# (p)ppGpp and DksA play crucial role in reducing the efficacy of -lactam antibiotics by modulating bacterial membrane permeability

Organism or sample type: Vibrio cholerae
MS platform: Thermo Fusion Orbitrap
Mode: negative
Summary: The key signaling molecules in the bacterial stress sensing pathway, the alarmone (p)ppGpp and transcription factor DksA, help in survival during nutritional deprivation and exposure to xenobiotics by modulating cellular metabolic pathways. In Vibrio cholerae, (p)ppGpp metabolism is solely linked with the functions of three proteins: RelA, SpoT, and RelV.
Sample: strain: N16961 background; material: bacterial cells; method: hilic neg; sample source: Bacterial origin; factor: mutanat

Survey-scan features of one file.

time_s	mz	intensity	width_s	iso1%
253	326.1879	9.0e3	89	-
253	450.6115	7.6e3	30	-
253	524.5442	7.1e3	34	-
253	372.9885	5.6e3	55	-
255	74.0246	2.6e4	12	-
255	357.2146	2.1e4	14	-
255	688.3835	2.0e4	37	-
255	219.9785	1.8e4	9	-
255	109.0406	1.7e4	64	-
255	485.2732	1.4e4	12	-
255	542.5154	1.4e4	37	-
255	204.0045	1.3e4	11	-
255	686.3861	1.2e4	30	-
255	336.0953	9.8e3	39	-
255	466.0121	9.5e3	32	-
255	232.0592	7.1e3	44	-
255	226.8164	5.8e3	23	-
255	725.6452	4.9e3	19	-
255	314.8850	4.9e3	32	-
255	678.4011	4.9e3	23	-
256	390.0824	5.6e4	32	14
256	316.7230	4.6e4	48	-
256	302.0995	4.2e4	35	-
256	482.5594	3.2e4	37	-
256	367.1360	3.2e4	9	-
256	406.6296	3.1e4	39	-
256	242.7903	2.9e4	39	-
256	336.6915	2.7e4	43	-
256	314.7260	2.7e4	46	-
256	279.0584	2.7e4	34	-
256	480.5622	2.4e4	35	-
256	484.5568	2.2e4	35	-
256	427.9174	2.1e4	34	-
256	390.6554	1.8e4	39	-
256	392.6526	1.7e4	37	-
256	554.4949	1.6e4	35	-
256	706.3546	1.5e4	37	-
256	262.7589	1.3e4	41	-
256	468.5825	1.2e4	37	-
256	674.4067	1.1e4	34	-
256	544.5128	1.1e4	21	-
256	988.1089	1.0e4	34	-
256	702.3603	9.2e3	35	-
256	501.8502	8.5e3	30	-
256	298.7520	7.5e3	48	-
256	462.5910	6.8e3	28	-
256	670.4132	6.4e3	23	-
256	780.2872	6.1e3	19	-
256	522.5469	6.0e3	16	-
256	244.0826	5.7e3	27	-
256	503.8476	5.5e3	11	-
258	281.0362	5.4e4	16	-
258	318.7202	3.4e4	41	-
258	112.8959	3.1e4	55	-
258	374.2451	3.0e4	25	-
258	556.4921	2.0e4	35	-
258	466.5852	1.8e4	37	-
258	690.3806	1.8e4	39	-
258	558.4893	1.7e4	35	-
258	112.8970	1.5e4	41	-
258	614.4507	1.5e4	37	-
258	332.1830	1.4e4	12	-
258	343.1988	1.4e4	21	-
258	398.1305	1.3e4	28	-
258	186.8285	1.3e4	41	-
258	359.1252	1.3e4	11	-
258	538.5207	1.3e4	35	-
258	632.4220	1.1e4	37	-
258	166.8605	1.1e4	37	-
258	294.1794	1.1e4	81	-
258	486.5540	1.0e4	39	-
258	199.9694	9.4e3	11	-
258	473.2184	8.7e3	55	-
258	136.8629	8.6e3	51	-
258	764.3134	7.9e3	32	-
258	676.4040	7.8e3	28	-
258	598.4772	7.2e3	34	-
258	373.1731	6.6e3	9	-
258	353.9849	6.6e3	28	-
258	468.2476	6.0e3	16	-
258	435.2698	5.4e3	19	-
258	254.9681	5.2e3	18	-
258	310.0701	5.0e3	12	-
258	338.0187	4.8e3	27	-
260	130.9573	1.0e4	48	-
260	394.6501	1.0e4	37	-
260	144.0453	8.6e3	158	-
260	974.1316	6.2e3	32	-
260	223.0240	6.0e3	19	-
260	409.9464	5.8e3	27	-
262	355.1091	8.9e3	35	-
262	141.0920	7.0e3	138	-
262	246.0985	6.3e3	11	-
262	407.1574	5.4e3	19	-
262	178.9518	5.2e3	18	-
262	160.9114	5.1e3	16	-
262	316.9950	5.0e3	27	-
264	191.1077	1.6e4	145	-
264	326.1098	1.3e4	39	-
264	277.0154	7.8e3	37	-
264	662.5220	6.0e3	7	-
264	350.9480	5.0e3	19	-
265	304.8378	3.1e4	11	-
265	217.9709	2.4e4	11	-
265	238.9367	2.0e4	11	-
265	526.6355	1.6e4	12	-
265	229.1195	1.1e4	12	-
265	153.0304	9.0e3	37	-
265	434.7317	8.8e3	11	-
265	524.6385	8.4e3	9	-
265	342.8117	8.3e3	7	-
265	361.0891	7.8e3	7	-
265	660.5243	7.1e3	7	-
265	530.6305	6.7e3	7	-
265	508.6644	6.2e3	9	-
265	412.7498	5.7e3	7	-
265	214.9964	5.6e3	11	-
267	257.0280	4.7e4	11	-
267	174.9779	4.6e4	12	-
267	228.9079	4.3e4	11	-
267	192.9488	3.5e4	11	-
267	302.8405	3.3e4	11	-
267	452.7031	2.2e4	12	-
267	340.8143	2.0e4	11	-
267	286.8665	2.0e4	11	-
267	201.9969	1.9e4	11	-
267	378.7704	1.9e4	12	-
267	454.7004	1.8e4	11	-
267	376.7730	1.7e4	12	-
267	436.7290	1.6e4	12	-
267	176.9749	1.6e4	12	-
267	264.8846	1.6e4	12	-
267	360.7992	1.5e4	9	-
267	346.9345	1.5e4	7	-
267	277.8610	1.4e4	16	-
267	510.6615	1.4e4	11	-
267	450.7056	1.4e4	11	-
267	528.6328	1.3e4	11	-
267	472.1323	1.2e4	9	-
267	266.8817	1.0e4	11	-
267	438.7264	9.9e3	11	-
267	310.9580	9.9e3	7	-
267	384.8906	9.7e3	7	-
267	512.6588	9.4e3	11	-
267	148.0484	7.8e3	41	-
267	324.8405	7.7e3	7	-
267	306.8354	7.5e3	7	-
267	602.5658	7.3e3	11	-
267	414.7472	7.2e3	7	-
267	600.5684	6.9e3	9	-
267	584.5939	6.8e3	7	-
267	348.9320	6.7e3	7	-
267	154.9750	6.7e3	7	-
267	658.5269	6.6e3	7	-
267	364.7936	5.8e3	7	-
267	221.0457	5.7e3	11	-
267	420.7550	5.1e3	7	-
269	338.8172	1.7e4	12	-
269	230.9050	1.4e4	11	-
269	362.7965	1.4e4	11	-
269	212.9339	1.3e4	11	-
269	117.0035	1.3e4	14	-
269	117.0077	1.2e4	9	-
269	380.7679	1.2e4	11	-
269	279.8580	1.1e4	14	-
269	460.8203	9.1e3	7	-
269	216.9446	8.5e3	11	-
269	117.0315	7.9e3	12	-
269	130.0728	6.2e3	25	-
271	132.0301	2.9e4	9	-
271	284.0180	2.1e4	9	-
271	229.0831	1.4e4	7	-
271	268.0441	1.3e4	11	-
271	227.9607	1.1e4	9	-
271	275.9006	9.8e3	7	-
271	165.0686	7.8e3	34	-
271	228.9870	6.5e3	7	-
272	201.9679	6.0e4	9	-
272	185.9939	2.4e4	9	-
272	164.0119	1.6e4	7	-
272	203.9649	1.6e4	11	-
272	159.0298	1.2e4	18	-
272	211.9967	1.2e4	9	-
272	226.0124	9.8e3	7	-
272	277.8977	9.6e3	9	-
272	351.8304	8.0e3	11	-
272	72.0089	7.3e3	96	-
272	318.1671	7.2e3	11	-
272	300.0857	6.7e3	48	-
272	158.0610	5.4e3	21	-
274	354.1057	5.7e4	37	-
274	262.0489	2.9e4	43	-
274	411.1271	2.0e4	7	-
274	308.0990	9.1e3	7	-
274	675.7448	6.4e3	34	-
274	130.1050	6.1e3	35	-
274	212.0751	6.0e3	57	-
276	617.7861	1.0e4	41	-
276	419.0127	5.9e3	34	-
276	673.1740	5.7e3	11	-
276	136.8929	4.9e3	19	-
278	507.8766	1.8e4	34	-
278	539.8590	1.4e4	34	-
278	451.9495	1.4e4	32	-
278	689.7218	1.2e4	27	-
278	487.9084	1.2e4	34	-
278	260.0605	1.0e4	39	-
278	385.1619	8.3e3	32	-
278	599.8150	7.7e3	34	-
278	471.9180	6.9e3	16	-
278	333.1224	6.6e3	32	-
278	687.7240	6.5e3	18	-
279	429.9497	3.8e4	34	-
279	469.9207	2.7e4	32	-
279	447.1635	1.6e4	12	-
279	342.0401	1.3e4	30	-
279	525.8824	9.8e3	35	-
279	376.0200	9.7e3	35	-
279	131.0934	6.2e3	18	-
279	256.0090	4.9e3	12	-
281	413.1792	2.1e4	25	-
281	649.7134	1.6e4	12	61
281	503.1746	1.3e4	16	-
281	300.0090	1.2e4	57	-
281	581.8094	1.2e4	35	-
281	485.1194	1.1e4	12	-
281	282.0256	8.7e3	16	-
281	491.9028	6.5e3	30	-
281	697.0676	6.0e3	21	-
281	304.0342	5.8e3	18	-
281	565.8354	5.8e3	27	-
281	343.0000	5.0e3	37	-
281	545.8509	5.0e3	18	-
283	280.1040	5.3e4	55	15
283	217.1194	3.8e4	21	-
283	503.8823	3.4e4	34	-
283	135.0297	2.3e4	69	-
283	898.8814	1.2e4	28	-
283	133.0153	1.2e4	21	-
283	130.0688	9.3e3	39	-
283	280.8284	8.5e3	11	-
283	584.1932	7.6e3	25	-
283	143.0349	7.4e3	32	-
283	130.1009	6.9e3	27	-
283	378.0170	6.5e3	23	-
283	494.9427	5.3e3	23	-
283	99.0450	5.1e3	68	-
285	214.0488	4.5e4	57	-
285	204.0199	4.3e4	44	-
285	749.0184	2.7e4	28	-
285	451.1351	2.3e4	25	-
285	206.0169	1.6e4	39	-
285	415.9729	1.4e4	32	-
285	449.9525	1.3e4	34	-
285	351.1775	1.3e4	21	-
285	288.1566	1.2e4	23	-
285	302.0070	1.1e4	57	-
285	822.9510	9.7e3	27	-
285	198.0748	9.4e3	55	-
285	525.0677	9.2e3	21	-
285	786.9742	8.9e3	27	-
287	212.0905	1.9e4	39	-
287	131.0842	1.6e4	30	-
287	543.8535	1.3e4	35	-
287	313.0792	1.3e4	11	-
287	127.0400	1.2e4	14	-
287	299.1380	7.4e3	19	-
287	826.9462	6.9e3	25	-
287	228.1436	6.4e3	37	-
288	302.0663	6.0e4	11	-
288	305.0474	5.2e4	11	14
288	345.0802	4.6e4	30	-
288	135.0311	3.4e4	7	-
288	216.0514	2.9e4	27	-
288	541.8564	2.3e4	35	-
288	149.0454	2.3e4	23	-
288	412.0911	2.1e4	32	-
288	160.0614	1.8e4	18	-
288	586.1421	1.8e4	11	-
288	319.0584	1.7e4	28	-
288	395.9882	1.5e4	35	-
288	173.0567	1.3e4	11	-
288	691.7186	1.3e4	25	-
288	615.7890	1.2e4	41	-
288	414.0881	1.1e4	25	-
288	613.7917	1.0e4	32	-
288	202.0722	8.6e3	18	-
288	207.0511	8.4e3	62	-
288	539.1514	7.3e3	28	-
288	486.0236	7.0e3	27	-
288	130.0732	6.6e3	7	-
288	902.8756	6.2e3	20	-
288	523.8852	6.1e3	30	-
288	430.9532	5.6e3	20	-
288	974.8108	5.6e3	18	-
288	321.0556	5.3e3	25	-
288	93.0344	5.3e3	50	-
288	492.9455	5.3e3	23	-
288	453.9466	5.1e3	27	-
290	505.8794	3.5e4	35	-
290	751.0154	2.7e4	28	24
290	332.1617	1.3e4	28	-
290	257.0566	1.1e4	30	-
290	130.1058	8.5e3	21	-
290	113.0606	6.0e3	69	-
290	286.0699	4.9e3	14	-
292	400.1112	4.6e4	12	13
292	788.9717	1.2e4	27	-
292	282.1445	9.6e3	25	-
292	678.0859	8.1e3	27	-
292	733.0444	7.2e3	27	-
292	127.0763	6.4e3	85	-
294	547.9759	1.5e4	11	-
294	273.0021	1.2e4	9	-
294	900.8787	1.1e4	28	-
294	511.9997	9.5e3	16	-
294	277.8608	9.2e3	11	-
294	279.8582	9.2e3	12	-
294	750.0212	7.0e3	25	-
294	628.1719	6.9e3	23	-
294	218.0333	6.8e3	25	-
295	675.0857	5.8e4	27	21
295	340.0431	3.6e4	30	-
295	474.0438	2.9e4	12	-
295	438.0670	2.2e4	12	-
295	611.1818	1.6e4	25	-
295	824.9486	1.4e4	27	-
295	476.0408	9.6e3	12	-
295	549.9733	9.3e3	32	-
295	433.9443	8.9e3	30	-
295	623.1350	7.7e3	27	-
295	587.1584	7.6e3	20	-
295	958.1783	7.5e3	21	-
295	342.1056	6.3e3	23	-
295	772.9976	6.2e3	21	-
295	238.9366	6.2e3	9	-
295	117.0037	5.9e3	7	-
295	551.9712	5.2e3	9	-
297	603.1328	4.3e4	25	17
297	364.0877	3.2e4	28	-
297	350.0720	2.3e4	28	-
297	677.0649	2.2e4	25	31
297	625.1975	1.9e4	25	-
297	713.0418	1.8e4	28	-
297	450.0073	1.2e4	28	-
297	659.1118	9.5e3	25	-
297	687.0937	9.0e3	16	-
297	679.0804	7.9e3	25	-
297	750.9972	7.8e3	25	-
297	661.0911	7.3e3	25	-
297	169.8770	6.6e3	39	-
297	701.1094	6.5e3	12	-
297	424.0046	5.7e3	25	-
299	195.8108	5.8e4	41	-
299	639.1090	4.4e4	27	20
299	328.0900	2.4e4	28	-
299	439.9785	2.0e4	28	-
299	464.0230	1.7e4	28	-
299	413.9758	1.6e4	32	-
299	715.0389	1.4e4	27	-
299	453.9941	1.4e4	28	-
299	441.9758	1.0e4	28	-
299	735.0412	9.5e3	27	-
299	478.0386	9.0e3	25	-
299	359.0178	7.7e3	30	-
299	537.9554	7.6e3	21	-
299	455.9916	6.7e3	20	-
299	527.8795	6.5e3	32	-
299	110.0358	6.1e3	69	-
299	882.9067	6.1e3	21	-
299	271.0688	5.9e3	11	-
299	383.0361	5.8e3	27	-
299	862.9049	5.5e3	16	-
299	770.9998	5.0e3	20	-
301	431.9469	3.2e4	32	-
301	577.8150	1.0e4	36	-
301	752.9946	8.6e3	9	-
301	673.7473	7.2e3	35	-
301	448.0492	6.7e3	25	-
301	282.1283	6.6e3	12	-
301	270.0847	6.0e3	23	-
301	350.0512	5.9e3	18	-
301	257.2399	5.1e3	23	-
301	438.0203	5.1e3	11	-
303	579.8121	1.6e4	35	-
303	489.9055	1.3e4	34	-
303	563.8380	9.8e3	32	-
303	159.0662	9.4e3	21	-
303	372.2143	8.9e3	11	-
303	561.8409	7.3e3	34	-
303	653.7445	7.2e3	32	-
303	396.1545	7.1e3	32	-
303	637.7710	6.2e3	9	-
303	95.0249	5.8e3	69	-
303	687.7243	5.7e3	9	-
303	655.7422	5.6e3	14	-
303	392.1830	5.0e3	18	-
303	601.8118	4.9e3	9	-
304	188.0460	1.5e4	59	-
304	173.0567	1.1e4	9	-
